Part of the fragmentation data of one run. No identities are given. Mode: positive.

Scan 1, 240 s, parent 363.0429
above 50% of base peak at m/z 363.043 / 353.059 / 335.048.
10-50% at m/z 208.039.
below 10% at m/z 327.162 / 317.140 / 317.036 / 303.125 / 289.100 / 285.112 / 285.066 / 271.089 / 257.154 / 243.102 / 231.996 / 231.139 / 226.050 / 204.888 / 185.099 / 180.045 / 177.978 / 173.096 / 149.023 / 146.087 / 84.960.

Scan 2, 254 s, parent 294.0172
above 50% of base peak at m/z 294.016.
10-50% at m/z 221.117.
below 10% at m/z 276.125 / 248.130 / 219.784 / 203.107 / 192.073 / 187.111 / 179.107 / 161.096 / 86.050 / 83.050.

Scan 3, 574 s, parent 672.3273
above 50% of base peak at m/z 314.139 / 286.107 / 268.097.

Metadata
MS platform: Q Exactive
Study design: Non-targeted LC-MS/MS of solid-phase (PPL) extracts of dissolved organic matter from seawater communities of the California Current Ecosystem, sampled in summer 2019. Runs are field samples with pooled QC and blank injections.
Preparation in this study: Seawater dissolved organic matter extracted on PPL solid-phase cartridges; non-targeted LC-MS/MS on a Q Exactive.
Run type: pooled QC
Title: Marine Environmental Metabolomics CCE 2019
